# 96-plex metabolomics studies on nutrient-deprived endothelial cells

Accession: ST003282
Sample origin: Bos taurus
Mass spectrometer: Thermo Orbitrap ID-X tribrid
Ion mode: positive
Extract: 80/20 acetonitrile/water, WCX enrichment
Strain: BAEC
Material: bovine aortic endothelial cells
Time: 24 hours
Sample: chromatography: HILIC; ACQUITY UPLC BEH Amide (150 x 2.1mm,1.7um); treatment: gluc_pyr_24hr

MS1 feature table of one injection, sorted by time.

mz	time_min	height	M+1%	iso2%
243.165	6.17	2.1e5	-	-
240.278	6.23	2.5e5	-	-
240.269	6.28	1.2e5	-	-
243.280	6.31	3.4e5	-	-
243.297	6.31	1.5e5	-	-
241.282	6.33	2.6e5	-	-
244.303	6.38	4.7e5	19	-
243.165	6.38	3.3e5	-	-
243.297	6.38	2.1e5	21	50
244.229	6.45	1.5e5	-	-
242.277	6.49	4.8e5	-	-
244.229	6.57	3.5e5	-	-
244.229	6.63	4.8e5	18	-
245.235	6.64	9.2e5	-	-
243.223	6.64	1.0e5	-	-
243.297	6.68	1.0e5	19	-
251.337	6.70	1.2e5	-	-
246.088	6.70	1.1e5	-	-
212.122	6.72	8.8e5	-	-
241.270	6.73	1.1e5	27	-
214.251	6.75	3.2e5	-	-
244.286	6.78	1.3e5	-	-
244.273	6.81	1.1e5	10	-
217.154	6.83	2.9e5	-	-
245.218	6.88	2.7e5	-	-
243.274	6.90	3.4e5	5	17
244.211	6.90	3.3e5	4	-
245.218	6.90	3.0e5	-	-
245.235	6.90	1.5e5	-	-
244.273	6.91	5.1e5	11	-
246.224	6.91	1.9e5	-	-
243.283	6.91	1.6e5	28	35
243.274	6.93	3.2e5	5	17
241.255	6.93	2.0e5	14	3
244.265	6.93	1.1e5	-	-
214.138	6.93	7.7e5	-	-
247.283	6.94	2.1e5	9	-
217.154	6.98	3.6e5	-	-
245.218	7.01	1.6e5	-	-
215.135	7.01	6.4e5	-	-
243.274	7.04	1.2e5	-	-
241.255	7.07	1.4e5	11	3
242.285	7.09	6.3e5	-	-
243.274	7.09	1.9e5	8	15
244.211	7.09	1.6e5	5	-
213.113	7.10	3.4e5	-	-
213.130	7.10	1.7e5	-	-
244.273	7.19	1.2e5	-	-
214.249	7.23	5.3e5	-	-
207.243	7.24	3.1e5	-	-
213.131	7.24	1.1e5	-	-
242.228	7.26	1.6e5	-	-
245.252	7.26	1.7e5	-	-
209.225	7.27	7.8e5	-	-
211.229	7.27	5.7e5	-	-
214.259	7.27	4.5e5	-	-
209.192	7.27	2.6e5	-	-
240.206	7.29	4.1e5	-	-
239.282	7.29	2.2e5	-	-
250.245	7.29	5.7e5	-	-
241.218	7.29	4.1e5	-	-
241.171	7.29	2.3e5	-	-
210.232	7.30	8.6e5	-	-
208.213	7.30	5.6e5	-	-
215.251	7.30	5.3e5	-	-
208.216	7.30	5.0e5	-	-
216.266	7.30	4.7e5	-	-
216.263	7.30	2.4e5	-	-
209.222	7.30	1.9e5	-	-
211.207	7.30	1.8e5	-	-
241.209	7.31	7.1e5	-	-
241.206	7.31	5.3e5	-	-
241.249	7.31	5.2e5	-	-
241.212	7.31	4.6e5	-	-
240.191	7.31	4.3e5	-	-
241.215	7.31	3.4e5	-	-
238.278	7.31	3.3e5	-	-
235.319	7.31	3.3e5	-	-
240.248	7.31	2.1e5	-	-
241.188	7.31	1.6e5	-	-
251.251	7.31	7.1e5	-	-
251.264	7.31	5.6e5	-	-
251.257	7.31	3.1e5	-	-
216.190	7.32	1.4e5	-	-
217.189	7.32	1.2e5	-	-
240.203	7.34	4.2e5	-	-
241.194	7.34	4.0e5	-	-
239.235	7.34	2.6e5	-	-
241.197	7.34	2.6e5	-	-
239.289	7.34	2.5e5	-	-
242.177	7.34	2.4e5	-	-
236.266	7.34	2.4e5	-	-
235.269	7.34	2.1e5	-	-
235.260	7.34	1.9e5	-	-
239.204	7.34	1.6e5	-	-
238.248	7.34	1.5e5	-	-
235.230	7.34	1.5e5	-	-
251.269	7.34	8.9e5	-	-
241.200	7.34	5.4e5	-	-
243.261	7.34	3.4e5	-	-
242.252	7.34	1.5e5	-	-
215.135	7.35	2.8e5	-	-
212.237	7.35	2.2e5	-	-
217.173	7.35	1.5e5	-	-
217.236	7.35	1.2e5	-	-
237.272	7.37	3.5e5	-	-
243.282	7.37	2.4e5	-	-
242.277	7.37	1.8e5	-	-
237.227	7.37	1.6e5	-	-
240.295	7.37	1.0e5	-	-
237.245	7.37	9.7e4	-	-
242.256	7.37	8.9e5	-	-
241.254	7.37	1.6e5	-	-
236.268	7.39	2.5e5	-	-
239.237	7.39	2.5e5	-	-
235.262	7.39	2.1e5	-	-
243.262	7.39	2.1e5	-	-
244.273	7.39	1.9e5	-	-
242.261	7.39	1.7e5	-	-
242.288	7.39	1.5e5	-	-
251.239	7.39	3.6e5	-	-
250.239	7.39	3.2e5	-	-
251.232	7.39	2.5e5	-	-
242.252	7.39	9.8e4	-	-
211.144	7.40	8.8e5	18	-
217.270	7.40	2.1e5	-	-
209.226	7.40	1.6e5	-	-
215.269	7.40	1.6e5	-	-
215.141	7.40	1.0e5	-	-
238.288	7.42	3.7e5	-	-
236.279	7.42	2.3e5	-	-
238.283	7.42	2.2e5	-	-
240.301	7.42	2.2e5	-	-
251.242	7.42	3.7e5	-	-
251.230	7.42	2.9e5	-	-
209.219	7.43	3.4e5	-	-
215.257	7.43	2.6e5	-	-
212.253	7.43	1.2e5	-	-
238.278	7.44	3.3e5	-	-
237.273	7.44	2.2e5	-	-
237.280	7.44	2.1e5	-	-
237.274	7.44	2.0e5	-	-
244.291	7.44	1.1e5	-	-
239.218	7.44	1.0e5	-	-
250.224	7.44	2.9e5	-	-
244.273	7.44	1.2e5	-	-
210.241	7.45	2.9e5	-	-
208.133	7.45	2.5e5	-	-
211.247	7.45	2.4e5	-	-
212.251	7.45	2.0e5	-	-
216.271	7.45	1.8e5	-	-
209.235	7.45	1.5e5	-	-
217.668	7.45	1.1e5	-	-
210.226	7.45	1.0e5	-	-
237.282	7.47	4.3e5	-	-
236.276	7.47	4.1e5	-	-
238.284	7.47	2.3e5	-	-
239.248	7.47	1.3e5	-	-
241.302	7.47	1.2e5	-	-
213.120	7.48	7.6e5	-	-
212.260	7.48	2.8e5	-	-
213.247	7.48	2.8e5	-	-
212.139	7.48	2.3e5	-	-
215.263	7.48	2.2e5	-	-
212.238	7.48	2.2e5	-	-
211.245	7.48	1.5e5	-	-
238.289	7.50	3.6e5	-	-
237.287	7.50	1.6e5	-	-
242.246	7.50	1.6e5	-	-
238.212	7.50	1.1e5	-	-
241.240	7.50	1.7e5	-	-
245.261	7.50	1.5e5	-	-
243.252	7.50	1.2e5	-	-
209.228	7.50	3.8e5	-	-
209.232	7.50	3.6e5	-	-
217.145	7.50	3.5e5	-	-
215.135	7.50	2.2e5	-	-
210.235	7.50	2.2e5	-	-
208.226	7.50	1.5e5	-	-
217.278	7.50	1.0e5	-	-
239.295	7.52	3.4e5	-	-
242.198	7.52	2.3e5	-	-
234.305	7.52	1.9e5	-	-
241.307	7.52	1.2e5	-	-
246.256	7.52	2.7e5	-	-
211.235	7.53	3.6e5	-	-
210.229	7.53	1.9e5	-	-
210.231	7.53	1.7e5	-	-
217.670	7.53	1.6e5	-	-
217.282	7.53	1.2e5	-	-
213.257	7.53	1.2e5	-	-
241.304	7.55	1.3e5	-	-
239.249	7.55	9.9e4	-	-
243.189	7.55	1.7e5	-	-
212.244	7.56	4.1e5	-	-
216.233	7.56	3.5e5	-	-
207.210	7.56	2.6e5	-	-
214.255	7.56	2.5e5	-	-
217.275	7.56	1.7e5	-	-
210.237	7.56	1.5e5	-	-
216.194	7.56	1.0e5	-	-
237.284	7.57	3.1e5	-	-
235.271	7.57	2.4e5	-	-
236.269	7.57	2.1e5	-	-
237.224	7.57	2.0e5	-	-
237.275	7.57	1.6e5	-	-
235.309	7.57	1.3e5	-	-
236.270	7.57	1.1e5	-	-
214.257	7.58	2.5e5	-	-
211.238	7.58	2.2e5	-	-
214.094	7.58	1.0e5	-	-
234.306	7.60	6.3e5	-	-
217.237	7.61	6.3e5	-	-
213.250	7.61	4.3e5	-	-
213.253	7.61	3.0e5	-	-
217.271	7.61	1.6e5	-	-
215.266	7.61	1.4e5	-	-
215.264	7.61	1.3e5	-	-
239.282	7.63	2.0e5	-	-
239.230	7.63	1.6e5	-	-
235.309	7.63	1.5e5	-	-
216.233	7.63	4.4e5	-	-
216.231	7.63	2.7e5	-	-
214.257	7.63	2.1e5	-	-
215.135	7.63	1.9e5	-	-
216.222	7.63	1.2e5	-	-
238.239	7.65	1.2e5	-	-
243.264	7.65	2.6e5	-	-
246.290	7.65	1.7e5	-	-
249.295	7.65	1.4e5	-	-
216.144	7.66	2.4e5	-	-
210.232	7.66	1.4e5	-	-
239.242	7.68	3.6e5	-	-
239.239	7.68	2.5e5	-	-
245.293	7.68	1.3e5	-	-
245.276	7.68	1.3e5	-	-
245.267	7.68	1.1e5	-	-
215.227	7.69	3.0e5	-	-
237.250	7.70	3.1e5	-	-
245.263	7.70	2.1e5	-	-
235.263	7.70	1.4e5	-	-
237.220	7.70	1.4e5	-	-
242.240	7.70	1.2e5	-	-
238.227	7.70	1.1e5	-	-
242.258	7.70	3.8e5	-	-
246.265	7.70	1.7e5	-	-
243.293	7.70	1.3e5	-	-
243.234	7.70	1.3e5	-	-
216.233	7.71	4.1e5	-	-
240.249	7.73	6.7e5	-	-
238.224	7.73	4.3e5	14	-
239.246	7.73	3.6e5	-	-
239.230	7.73	3.0e5	-	-
237.233	7.73	2.9e5	-	-
240.236	7.73	1.8e5	-	-
237.287	7.73	1.7e5	-	-
238.239	7.73	1.6e5	-	-
240.246	7.73	4.1e5	-	-
241.252	7.73	3.9e5	-	-
248.286	7.73	3.9e5	-	-
243.268	7.73	3.6e5	-	-
247.235	7.73	1.0e5	-	-
212.122	7.74	3.3e5	13	-
243.283	7.76	6.3e5	-	-
243.265	7.76	4.5e5	15	43
243.271	7.76	2.6e5	-	-
240.252	7.76	1.1e5	-	-
247.288	7.76	3.6e5	-	-
243.249	7.76	3.3e5	-	-
246.265	7.76	2.7e5	-	-
243.274	7.76	2.0e5	-	-
247.308	7.76	2.0e5	-	-
249.291	7.76	1.2e5	-	-
246.274	7.76	1.1e5	-	-
247.286	7.76	1.1e5	-	-
249.305	7.76	1.0e5	-	-
216.106	7.76	1.2e5	-	-
241.258	7.78	5.4e5	-	-
237.272	7.78	1.9e5	-	-
245.305	7.78	1.8e5	-	-
236.256	7.78	1.4e5	-	-
249.298	7.78	6.5e5	-	-
245.268	7.78	1.6e5	-	-
207.228	7.79	2.4e5	-	-
213.250	7.79	1.3e5	-	-
212.247	7.79	1.2e5	-	-
239.295	7.81	1.2e5	-	-
238.236	7.81	1.2e5	-	-
235.270	7.81	1.1e5	-	-
240.258	7.81	1.0e5	-	-
248.197	7.81	9.4e5	-	-
249.296	7.81	8.5e5	-	-
245.300	7.81	6.2e5	-	-
245.276	7.81	4.0e5	-	-
241.294	7.81	2.9e5	-	-
246.283	7.81	2.0e5	-	-
247.302	7.81	1.7e5	-	-
245.284	7.81	1.3e5	-	-
237.263	7.83	8.5e5	-	-
239.278	7.83	3.2e5	-	-
236.257	7.83	3.1e5	-	-
238.269	7.83	2.6e5	-	-
236.212	7.83	1.1e5	-	-
240.255	7.83	1.1e5	-	-
242.262	7.83	8.3e5	-	-
211.250	7.84	8.6e5	-	-
213.206	7.84	1.0e5	-	-
235.319	7.86	5.5e5	-	-
234.313	7.86	3.0e5	-	-
239.203	7.86	2.8e5	-	-
240.278	7.86	2.8e5	-	-
239.266	7.86	2.4e5	-	-
243.249	7.86	2.2e5	-	-
238.267	7.86	2.2e5	-	-
241.303	7.86	1.6e5	-	-
243.292	7.86	7.6e5	-	-
251.230	7.86	1.1e5	-	-
207.219	7.87	9.5e5	11	-
238.257	7.89	9.7e5	-	-
241.294	7.89	7.0e5	-	-
236.262	7.89	3.4e5	-	-
240.285	7.89	2.6e5	-	-
237.275	7.89	2.4e5	-	-
237.254	7.89	2.3e5	-	-
238.260	7.89	2.3e5	-	-
242.267	7.89	1.0e5	-	-
246.313	7.89	4.0e5	-	-
241.278	7.89	2.4e5	-	-
213.206	7.90	1.0e5	-	-
240.282	7.91	7.9e5	22	-
238.263	7.91	6.0e5	-	-
238.275	7.91	3.0e5	-	-
244.322	7.91	2.3e5	-	-
239.285	7.91	2.2e5	-	-
235.241	7.91	1.9e5	-	-
237.332	7.91	1.5e5	-	-
235.316	7.91	1.3e5	-	-
239.251	7.91	9.8e4	-	-
246.168	7.91	4.6e5	-	-
244.168	7.91	4.3e5	-	-
245.328	7.91	2.5e5	-	-
240.288	7.94	4.5e5	-	-
235.244	7.94	1.9e5	-	-
237.266	7.94	1.9e5	-	-
241.264	7.94	1.3e5	-	-
250.193	7.94	8.5e5	-	-
246.186	7.94	3.6e5	-	-
250.211	7.94	3.3e5	-	-
248.175	7.94	3.2e5	-	-
249.187	7.94	2.9e5	-	-
250.266	7.94	2.5e5	-	-
250.190	7.94	2.4e5	-	-
207.221	7.95	7.9e5	-	-
210.241	7.95	2.8e5	-	-
210.205	7.95	2.7e5	-	-
207.225	7.95	2.0e5	-	-
212.211	7.95	1.5e5	-	-
210.195	7.95	1.4e5	-	-
216.106	7.95	1.2e5	-	-
215.233	7.95	1.0e5	-	-
241.281	7.96	2.0e5	-	-
251.203	7.96	3.8e5	-	-
251.206	7.96	3.1e5	-	-
250.197	7.96	3.1e5	-	-
248.250	7.96	2.8e5	-	-
209.239	7.97	8.2e5	-	-
210.244	7.97	5.4e5	-	-
208.227	7.97	3.8e5	-	-
208.229	7.97	3.7e5	-	-
213.272	7.97	2.3e5	-	-
212.217	7.97	1.6e5	-	-
212.214	7.97	1.6e5	-	-
210.237	7.97	1.6e5	-	-
208.261	7.97	1.5e5	-	-
212.250	7.97	1.2e5	-	-
208.189	7.97	1.2e5	-	-
211.211	7.97	1.1e5	-	-
249.182	7.99	3.2e5	-	-
251.255	7.99	2.5e5	-	-
209.232	7.99	5.6e5	22	26
209.234	7.99	3.6e5	-	-
213.263	7.99	3.5e5	15	27
212.254	7.99	3.5e5	-	-
213.260	7.99	3.1e5	21	12
216.164	7.99	3.0e5	-	-
208.224	7.99	2.2e5	-	-
214.266	7.99	1.9e5	-	-
210.205	7.99	1.9e5	-	-
207.210	7.99	1.4e5	-	-
210.160	7.99	1.1e5	-	-
213.221	7.99	1.1e5	-	-
212.223	7.99	1.0e5	-	-
248.247	8.01	6.2e5	-	-
251.199	8.01	5.7e5	-	-
251.274	8.01	2.7e5	-	-
249.291	8.01	2.3e5	-	-
245.217	8.01	2.3e5	-	-
243.306	8.01	1.5e5	-	-
242.276	8.01	1.4e5	-	-
247.284	8.01	1.3e5	-	-
